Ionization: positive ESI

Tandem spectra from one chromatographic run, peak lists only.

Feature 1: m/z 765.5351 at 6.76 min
89.0613:1 133.0859:1 177.1138:1 215.1269:1 761.4662:1 761.5773:2 762.5825:1 763.4548:1 763.5136:2 765.5330:100

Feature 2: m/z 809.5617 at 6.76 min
147.1154:1 184.0736:1 283.2584:1 448.2730:1 805.6049:1 806.4799:1 806.6101:1 807.4877:1 807.5468:1 809.5598:100

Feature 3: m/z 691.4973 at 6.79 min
177.1146:2 184.0731:1 270.3173:2 687.9411:14 688.4407:11 688.5333:2 688.9454:2 689.4147:2 689.4798:3 691.4963:100

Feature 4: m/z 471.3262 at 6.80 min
85.1021:4 89.0603:19 133.0833:6 144.0766:3 166.0903:5 177.1105:5 239.1390:3 363.1709:4 469.3474:4 471.3299:100

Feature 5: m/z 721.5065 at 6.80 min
89.0579:1 184.0765:1 283.2648:1 717.9639:1 718.4995:1 719.4034:1 719.4432:1 719.4861:2 721.5071:100

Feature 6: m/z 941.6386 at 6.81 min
133.0828:1 215.1308:1 920.6602:1 937.6911:2 938.6879:2 939.6167:1 941.6365:100

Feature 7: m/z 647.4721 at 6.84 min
89.0583:3 133.0836:1 283.2649:1 643.9135:15 644.4160:12 644.9241:3 645.4226:3 645.4540:4 645.9146:1 647.4706:100

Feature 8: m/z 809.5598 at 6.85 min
177.1114:1 805.5098:1 805.6086:1 806.6071:1 807.4460:1 807.5422:1 809.5593:100

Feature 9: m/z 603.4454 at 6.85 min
89.0608:2 133.0849:3 177.1129:1 599.3808:2 599.8893:15 600.3877:14 600.8948:3 601.3864:3 601.4308:3 603.4449:100

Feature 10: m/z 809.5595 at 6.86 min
805.5259:1 805.6084:2 806.6130:1 807.4810:1 807.5460:1 809.5596:100

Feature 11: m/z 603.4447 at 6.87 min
89.0589:2 133.0872:2 177.1126:2 284.2672:1 599.3903:1 599.8882:12 600.3928:14 600.8951:3 601.4094:2 603.4440:100

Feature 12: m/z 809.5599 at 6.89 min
805.5226:1 805.6021:1 806.6083:1 807.6218:1 809.5593:100

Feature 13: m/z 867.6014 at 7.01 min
863.5671:3 863.6491:2 864.5695:2 864.6484:1 865.5652:2 867.6016:100

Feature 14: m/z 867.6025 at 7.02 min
863.5671:3 863.6481:1 864.5768:3 865.5750:2 867.6000:100

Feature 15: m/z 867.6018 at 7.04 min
863.5692:3 863.6360:1 864.5727:3 864.6453:1 865.5685:1 867.6013:100

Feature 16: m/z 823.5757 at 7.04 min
819.5490:2 819.6201:1 820.5480:2 820.6317:1 821.5544:1 823.5743:100

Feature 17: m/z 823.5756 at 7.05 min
819.5464:2 819.6101:2 820.5447:1 820.6210:1 821.5481:1 823.5750:100

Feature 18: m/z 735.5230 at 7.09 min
89.0600:1 731.4955:1 732.4901:1 732.5644:1 733.4571:1 733.4996:1 735.5223:100

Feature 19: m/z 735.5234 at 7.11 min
731.4970:1 732.4476:1 732.4984:2 732.5746:1 733.5073:2 735.5231:100

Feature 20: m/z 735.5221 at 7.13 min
731.5085:1 732.4918:2 732.5731:1 733.4664:1 733.5018:1 735.5239:100

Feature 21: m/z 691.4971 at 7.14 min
89.0590:1 372.3407:1 688.4695:2 688.5496:1 689.4727:1 689.5546:1 691.4963:100

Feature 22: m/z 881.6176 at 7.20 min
133.0837:1 283.2651:1 309.2770:2 311.2959:1 819.5405:1 877.5516:4 877.6590:2 878.5541:3 879.5510:3 881.6171:100

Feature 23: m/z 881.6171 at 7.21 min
177.1191:1 215.1309:1 309.2795:1 877.5475:2 877.6558:2 878.5485:3 878.6747:1 879.5385:1 879.6164:2 881.6169:100

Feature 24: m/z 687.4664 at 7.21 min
85.1008:3 89.0584:4 133.0871:3 329.3031:4 528.4297:3 669.5126:3 684.4200:3 684.9193:3 685.4426:3 687.4647:100

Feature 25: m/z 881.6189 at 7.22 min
215.1300:1 309.2747:2 819.5450:1 877.5529:2 877.6630:2 878.5096:1 878.5589:2 879.6003:1 879.6498:1 881.6166:100

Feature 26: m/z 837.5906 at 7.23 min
133.0866:1 283.2640:1 309.2862:1 833.5153:3 834.0468:1 834.5275:3 834.6442:1 835.4980:1 835.5660:2 837.5909:100

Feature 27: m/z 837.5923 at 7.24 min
89.0605:1 283.2574:1 309.2779:2 833.5261:1 833.6345:1 834.5012:1 834.5605:1 834.6505:1 835.5533:2 837.5900:100

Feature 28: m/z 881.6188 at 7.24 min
309.2741:1 877.4777:1 877.5557:2 877.6650:2 878.5579:1 879.5191:1 879.5649:1 879.5964:2 879.6866:1 881.6176:100

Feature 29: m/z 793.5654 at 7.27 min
283.2626:1 309.2798:1 789.4952:1 789.5341:1 789.6118:1 790.0054:1 790.4898:1 791.4816:2 791.5417:2 793.5640:100

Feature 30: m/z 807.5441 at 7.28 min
184.0701:1 283.2625:2 284.2677:1 551.3110:1 803.5989:1 804.5181:1 804.6058:1 805.0172:1 805.5489:1 807.5442:100

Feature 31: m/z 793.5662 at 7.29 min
283.2630:1 309.2804:1 789.4879:1 789.6102:1 790.0138:1 790.4954:1 790.6195:1 791.4891:2 791.5339:2 793.5653:100

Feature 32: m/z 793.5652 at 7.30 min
133.0834:1 184.0729:1 309.2769:1 789.4921:1 789.6136:1 790.0021:1 790.4998:1 790.6172:1 791.5159:1 793.5635:100

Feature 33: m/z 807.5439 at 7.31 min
184.0737:4 283.2625:2 284.2641:2 551.3035:2 803.5159:1 803.5865:1 804.5062:3 805.0118:3 805.5134:4 807.5443:100

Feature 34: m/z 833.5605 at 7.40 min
85.0998:1 89.0598:1 133.0873:1 184.0737:1 283.2607:1 309.2777:3 310.2750:1 829.6024:2 830.6175:1 833.5601:100

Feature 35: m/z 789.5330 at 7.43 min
177.1099:1 215.1306:1 269.1374:1 309.2779:3 310.2837:2 311.2877:1 507.2825:1 785.5881:2 787.5099:1 789.5327:100

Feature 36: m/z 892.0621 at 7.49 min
89.0590:4 133.0856:8 311.2929:32 312.3012:11 833.5691:3 858.5572:3 889.0837:16 889.5770:17 890.0814:10 892.0592:100

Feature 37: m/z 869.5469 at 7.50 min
89.0583:3 221.1351:2 311.2948:29 312.2980:7 727.4144:3 865.5971:8 866.5943:5 867.0673:16 867.5704:18 869.5421:100

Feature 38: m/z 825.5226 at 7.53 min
89.0602:3 177.1122:3 311.2940:27 312.2968:7 821.5578:10 822.5023:3 822.5614:7 823.0420:20 823.5411:19 825.5173:100

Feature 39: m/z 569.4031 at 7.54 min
567.3925:1 569.4028:100

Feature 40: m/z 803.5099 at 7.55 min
89.0604:3 133.0858:4 177.1092:2 221.1378:3 311.2954:32 312.2980:7 800.4951:2 801.0268:17 801.5291:19 803.5054:100

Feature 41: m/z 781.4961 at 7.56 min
89.0608:3 133.0851:3 309.2771:2 311.2955:26 312.2978:6 777.5455:6 778.5423:7 779.0155:13 779.5176:16 781.4917:100

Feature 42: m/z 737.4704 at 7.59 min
89.0600:5 133.0846:5 177.1105:4 311.2944:35 312.2969:6 733.5162:4 734.5167:5 734.9893:13 735.4900:12 737.4657:100

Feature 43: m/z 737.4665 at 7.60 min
133.0860:3 177.1133:2 311.2949:19 312.2974:5 726.4766:2 733.5076:4 734.5154:4 734.9871:17 735.4895:13 737.4660:100

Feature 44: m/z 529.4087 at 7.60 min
89.0582:1 525.8533:1 526.3800:21 526.4468:1 527.3809:7 529.4078:100

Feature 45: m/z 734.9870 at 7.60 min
89.0597:11 133.0844:13 177.1117:8 311.2945:100 312.2979:23 704.9621:5 731.4692:12 731.5132:10 732.5114:7 734.9854:59

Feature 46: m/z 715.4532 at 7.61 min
89.0600:2 133.0869:2 177.1122:2 199.1291:2 311.2942:20 312.3008:4 704.4610:2 712.9743:17 713.4757:14 715.4537:100

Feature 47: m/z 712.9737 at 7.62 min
89.0591:9 133.0871:7 177.1135:8 221.1375:6 297.2787:7 311.2940:100 312.2983:20 704.4694:8 711.4498:8 712.9722:38

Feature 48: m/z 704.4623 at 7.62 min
89.0603:8 133.0844:12 254.1438:8 311.2946:100 312.2968:29 700.9264:7 701.4749:20 702.4272:10 702.4783:10 704.4625:17

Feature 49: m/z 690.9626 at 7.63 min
89.0598:8 133.0891:7 166.0914:7 177.1107:9 309.2737:8 311.2945:100 312.2945:19 682.9497:9 688.4844:13 690.9568:54

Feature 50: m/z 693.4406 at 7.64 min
133.0845:3 311.2944:25 312.2987:6 689.4777:8 689.5156:6 690.4847:23 690.9608:16 691.4714:13 691.5481:3 693.4395:100

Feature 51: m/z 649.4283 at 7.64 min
89.0599:14 133.0852:22 177.1136:9 221.1353:6 311.2941:100 312.2983:22 638.4195:6 646.4583:17 646.9415:26 647.4409:22

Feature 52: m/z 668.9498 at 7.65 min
133.0856:13 177.1106:14 184.0747:15 297.2813:9 311.2940:100 312.2954:20 660.4359:9 660.9330:9 667.4234:12 668.9482:46

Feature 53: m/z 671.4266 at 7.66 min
89.0601:2 133.0854:2 177.1110:2 311.2943:25 312.2973:4 313.3020:2 660.4319:2 668.9484:8 669.4517:11 671.4272:100

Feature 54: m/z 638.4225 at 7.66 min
89.0591:11 133.0863:12 177.1113:9 297.2770:14 311.2946:100 312.2988:27 365.2664:6 483.3719:8 635.3933:9 636.4376:7

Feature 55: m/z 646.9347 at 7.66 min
89.0601:12 175.1331:5 177.1131:7 311.2947:100 312.2967:22 638.4232:11 638.9289:13 643.4203:5 643.4877:6 646.9353:40

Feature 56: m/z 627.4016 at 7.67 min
89.0585:3 133.0838:2 177.1121:3 311.2948:22 312.2973:6 616.4096:2 624.0373:2 624.9212:8 625.4240:7 627.4003:100

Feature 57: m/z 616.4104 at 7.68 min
89.0605:8 177.1123:9 210.1135:8 245.9371:9 311.2946:100 312.2971:20 331.9513:9 613.4290:26 614.4380:8 616.4042:9

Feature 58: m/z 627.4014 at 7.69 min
89.0590:2 133.0845:2 311.2951:16 312.2974:4 616.4144:2 616.9190:2 624.0354:4 624.9223:8 625.4238:5 627.4003:100

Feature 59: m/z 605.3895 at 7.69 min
89.0608:2 133.0852:3 177.1119:3 311.2939:22 312.2993:6 602.3775:2 602.4315:10 602.9043:4 603.4189:6 605.3879:100

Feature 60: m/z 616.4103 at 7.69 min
133.0847:13 227.9273:9 245.9356:8 267.9394:9 311.2940:100 312.2967:17 393.9745:9 540.0007:15 613.4232:28 614.4359:15

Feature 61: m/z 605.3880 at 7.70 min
89.0594:2 133.0872:2 177.1138:2 311.2939:17 312.2977:3 594.3973:3 602.4305:8 602.9087:5 603.4161:6 605.3878:100

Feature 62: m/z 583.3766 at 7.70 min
89.0599:3 133.0849:5 177.1142:3 311.2946:31 312.2985:6 572.3846:1 580.8933:4 581.3954:4 581.8652:1 583.3751:100

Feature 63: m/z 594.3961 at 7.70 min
89.0600:19 133.0853:15 177.1121:13 221.1391:8 283.2604:8 311.2939:100 312.2981:33 313.3005:9 591.3569:9 591.8688:13

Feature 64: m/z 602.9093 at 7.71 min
89.0583:13 133.0853:12 177.1111:11 311.2921:100 312.2962:38 594.9124:9 599.4049:9 599.4543:12 600.4506:12 602.9139:32

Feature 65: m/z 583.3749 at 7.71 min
89.0614:1 133.0852:2 311.2945:15 312.2961:5 572.3843:1 572.8868:2 580.3576:1 580.8973:4 581.3959:4 583.3745:100

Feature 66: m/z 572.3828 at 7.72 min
89.0597:12 133.0827:9 166.0879:8 276.1551:5 311.2945:100 312.2971:27 377.2169:7 439.2588:6 569.3958:31 570.4011:12

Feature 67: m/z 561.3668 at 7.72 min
89.0596:6 133.0845:4 177.1105:3 311.2945:37 312.2984:10 558.3608:3 558.4081:8 558.8790:3 559.4092:3 561.3611:100

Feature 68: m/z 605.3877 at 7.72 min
311.2945:27 312.2970:6 594.8925:5 602.3895:4 602.4310:11 602.4693:8 602.9219:4 603.3756:3 603.4310:5 605.3882:100

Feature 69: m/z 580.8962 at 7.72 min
85.1019:7 89.0577:11 133.0855:15 311.2958:100 312.2970:27 572.3813:19 572.8786:7 577.3891:13 579.3609:9 580.8951:28

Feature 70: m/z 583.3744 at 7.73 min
113.1379:1 210.1189:1 283.2650:2 311.2950:17 312.2998:7 579.8570:1 580.8898:4 581.3945:5 581.8686:1 583.3751:100

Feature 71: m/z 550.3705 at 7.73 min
89.0599:14 133.0839:21 155.1819:7 166.0887:5 177.1091:7 188.1019:6 311.2940:100 312.2960:23 547.3373:6 547.8525:7

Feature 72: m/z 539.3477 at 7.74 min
89.0592:3 133.0853:2 166.0890:1 177.1127:3 210.1160:1 311.2943:23 312.2978:5 537.3340:1 537.3729:3 539.3487:100

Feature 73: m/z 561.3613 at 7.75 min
133.0860:2 232.1282:2 309.2753:2 311.2942:22 312.2984:5 558.3696:2 558.4257:3 559.3467:3 559.3978:4 561.3611:100

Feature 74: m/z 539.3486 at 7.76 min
89.0594:2 133.0872:3 187.1327:1 311.2957:14 312.2989:4 528.8563:1 536.8685:1 537.3586:3 537.4320:1 539.3481:100

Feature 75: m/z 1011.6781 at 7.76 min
309.2754:1 311.2919:4 312.2982:2 727.4147:1 1007.6505:2 1007.7235:3 1008.6471:2 1008.7207:1 1009.6608:1 1011.6788:100

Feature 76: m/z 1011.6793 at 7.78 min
309.2786:2 311.2951:4 312.3012:3 727.4152:1 1007.6505:2 1007.7256:4 1008.6720:1 1008.7537:1 1009.6665:2 1011.6786:100

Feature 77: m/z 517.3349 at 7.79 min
199.1341:4 245.1444:3 311.2939:10 312.2853:3 497.3825:3 514.3696:4 514.4053:4 515.3439:3 515.3870:3 517.3364:100

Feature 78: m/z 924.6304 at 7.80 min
311.2942:1 639.3549:2 920.6115:1 920.6779:2 922.0156:1 924.6321:100

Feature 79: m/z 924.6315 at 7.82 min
311.2927:1 312.2968:1 639.3591:2 921.6182:1 921.9993:1 924.6305:100

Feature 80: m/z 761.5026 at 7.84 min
184.0721:2 309.2756:2 311.2942:4 312.2980:3 703.4996:7 704.4943:2 757.5099:22 758.5086:21 759.5097:11 761.5007:100

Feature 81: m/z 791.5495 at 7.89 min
184.0750:1 311.2935:2 312.2958:2 507.2792:1 787.5959:1 788.5052:1 788.6041:1 789.5370:2 791.5491:100

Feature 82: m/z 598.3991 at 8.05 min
89.0600:8 309.2766:5 313.2993:4 427.3484:5 579.4931:6 587.9052:5 595.4207:6 595.9087:11 596.4146:6 598.3980:100

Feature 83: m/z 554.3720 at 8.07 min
89.0620:2 124.0795:1 133.0845:2 177.1129:2 232.1298:2 417.7471:4 543.8781:2 551.3884:9 552.3909:5 554.3704:100

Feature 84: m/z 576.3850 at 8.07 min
89.0603:3 133.0879:4 188.1037:5 241.2507:3 561.4398:3 565.3876:4 565.8972:5 573.4276:22 574.4331:5 576.3845:100

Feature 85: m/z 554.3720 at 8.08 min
89.0602:2 166.0903:2 232.1378:2 395.2271:2 417.2428:1 543.3819:4 551.3937:9 551.9056:2 552.3960:8 554.3718:100

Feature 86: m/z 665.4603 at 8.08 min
184.0729:3 309.2791:3 311.2925:2 409.2250:4 455.3648:3 477.3561:6 506.3567:3 662.4086:4 663.4711:7 665.4605:100

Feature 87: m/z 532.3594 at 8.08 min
133.0823:5 177.1100:3 337.3082:3 395.2292:3 521.3710:4 529.3979:9 529.8780:3 530.3462:3 530.4095:4 532.3569:100

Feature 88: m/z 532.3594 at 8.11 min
117.0902:6 133.0818:5 166.0897:5 177.1111:8 199.1022:4 210.1135:5 525.2847:4 529.3956:16 530.3926:4 532.3586:100

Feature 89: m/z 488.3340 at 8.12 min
89.0582:4 133.0846:6 166.0945:3 188.1037:4 233.1207:3 235.1238:3 425.3503:3 449.4265:4 485.3699:11 488.3339:100

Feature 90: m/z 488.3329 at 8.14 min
133.0861:3 188.1062:5 210.1128:3 233.1169:6 351.2005:3 478.2714:3 485.3820:17 485.8365:5 486.3543:5 488.3317:100

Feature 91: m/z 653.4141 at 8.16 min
123.0922:16 199.1286:20 311.2979:68 323.2599:16 637.4708:23 650.3873:21 650.4535:18 650.9156:19 651.4351:57 653.4186:100

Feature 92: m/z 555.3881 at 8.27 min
139.1435:2 166.1209:2 191.1606:2 270.2458:2 271.1108:2 311.2917:2 552.3776:2 553.3625:22 553.8693:7 555.3878:100

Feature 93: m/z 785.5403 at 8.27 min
184.0738:2 606.5450:2 624.5640:2 781.9996:3 782.4918:4 782.5466:2 782.9927:6 783.5115:6 783.9962:3 785.5391:100

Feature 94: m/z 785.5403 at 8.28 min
309.2811:3 781.4808:3 781.5247:3 781.9866:2 782.4901:4 782.9954:4 783.5171:5 783.5551:5 784.0031:3 785.5398:100

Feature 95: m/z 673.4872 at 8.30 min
89.0569:4 109.0611:3 283.2572:5 309.2804:12 417.2259:4 670.4163:4 670.5021:5 671.4629:8 671.4993:10 673.4872:100

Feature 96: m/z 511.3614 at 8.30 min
230.2108:3 282.2289:3 339.3320:3 493.3786:3 508.4028:3 508.8764:4 509.3766:15 509.4219:3 509.8532:5 511.3600:100

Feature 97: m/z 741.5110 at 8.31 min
87.0430:2 125.0939:2 133.0878:3 309.2745:3 311.2907:3 738.4664:5 738.9918:3 739.4929:9 740.0002:2 741.5132:100

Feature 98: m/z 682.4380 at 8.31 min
87.0426:10 227.1211:10 339.3151:12 663.4814:13 678.5137:10 678.9467:23 679.4713:100 679.9426:31 680.4528:43 682.4371:99

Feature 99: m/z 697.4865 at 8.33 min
95.0832:3 117.0913:2 127.0846:2 309.2761:2 419.2453:2 693.9367:3 694.4487:3 694.5281:2 695.4687:7 697.4858:100

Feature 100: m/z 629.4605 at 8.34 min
133.0918:7 215.1220:6 311.2932:14 313.3026:7 439.3544:6 625.9174:6 626.4774:7 627.4303:10 627.4801:9 629.4635:100

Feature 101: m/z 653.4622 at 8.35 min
155.1073:5 173.1350:3 227.1270:3 309.2806:6 399.2385:3 467.3721:3 483.3690:5 650.4276:6 651.4456:13 653.4590:100

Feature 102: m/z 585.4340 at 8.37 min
145.0882:1 283.2637:2 437.3332:2 475.9958:2 490.9953:2 558.0168:6 569.3809:2 582.4310:2 583.4149:4 585.4338:100

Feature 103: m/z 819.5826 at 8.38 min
309.2737:4 311.2917:5 815.5667:6 815.6047:4 816.4929:5 816.5248:6 817.5202:9 817.5635:12 817.9998:5 819.5803:100

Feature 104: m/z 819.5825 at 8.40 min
815.5392:9 816.0341:6 816.5131:8 816.5623:7 817.0266:6 817.5156:11 817.5555:12 817.5914:14 818.0150:6 819.5808:100

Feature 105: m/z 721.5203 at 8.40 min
199.0958:3 283.2618:3 303.2272:3 717.9448:3 718.4925:4 718.5598:5 719.4702:7 719.5057:9 719.9562:4 721.5186:100

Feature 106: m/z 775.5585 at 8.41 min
177.1117:2 302.2087:2 463.2462:2 771.5020:3 772.0068:3 772.5219:6 773.5112:7 773.5447:8 773.9935:3 775.5539:100

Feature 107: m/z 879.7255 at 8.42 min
311.2935:10 451.3542:100 452.3551:21 469.3659:11 875.5427:13 876.0613:10 876.5513:9 877.5710:12 878.0875:8 879.7203:11

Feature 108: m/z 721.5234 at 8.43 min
243.1211:5 311.2878:6 339.3248:11 717.4793:5 718.4485:4 718.4923:5 718.5588:6 719.4681:12 719.5594:5 721.5197:100

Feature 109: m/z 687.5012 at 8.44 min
225.0408:1 283.2672:2 309.2762:2 355.0676:2 371.0967:1 684.4973:2 685.4897:13 685.9362:2 685.9821:1 687.5002:100

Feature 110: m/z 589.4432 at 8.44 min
173.1521:4 333.1723:4 411.3610:4 427.3570:4 558.0192:4 585.4078:4 586.0543:5 587.4062:12 587.4709:4 589.4431:100

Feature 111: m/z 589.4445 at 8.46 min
115.1147:6 117.0880:8 156.0764:4 382.3640:5 427.3593:7 428.3579:4 586.0466:5 587.0468:6 587.4464:5 589.4418:100

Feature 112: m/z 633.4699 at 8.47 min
171.1033:2 238.1285:2 301.1733:2 337.2772:4 339.3296:5 547.3633:2 630.4373:6 631.4125:6 631.9213:5 633.4682:100

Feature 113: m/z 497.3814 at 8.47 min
97.1020:5 148.0328:6 209.0815:5 219.1681:7 267.2670:6 315.1404:5 494.5654:12 495.3220:6 495.3466:6 497.3807:100

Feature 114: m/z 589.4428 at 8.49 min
85.0985:3 115.1114:3 117.0889:3 339.3251:3 411.3596:4 558.0118:4 586.3651:3 586.4376:3 587.4122:7 589.4433:100

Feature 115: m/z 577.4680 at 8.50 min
260.2373:10 309.2772:11 311.2951:9 318.1725:14 339.3256:100 340.3306:35 341.3322:9 560.4951:13 574.4027:18 575.4187:33

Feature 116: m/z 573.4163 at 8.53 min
99.1147:17 275.1958:11 317.1721:100 319.1888:15 337.1343:12 570.3848:13 570.4489:69 571.4518:95 571.5234:18 573.4100:83

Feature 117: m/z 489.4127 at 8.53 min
89.0598:6 121.0654:5 151.0997:7 233.0891:6 339.3264:100 340.3271:42 341.3335:5 428.3664:6 449.3431:13 487.3639:14

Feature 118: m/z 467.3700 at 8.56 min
81.0744:6 89.0615:6 189.1628:4 245.0784:3 265.2512:3 409.3483:3 414.3575:3 464.9365:5 465.3810:5 467.3699:100
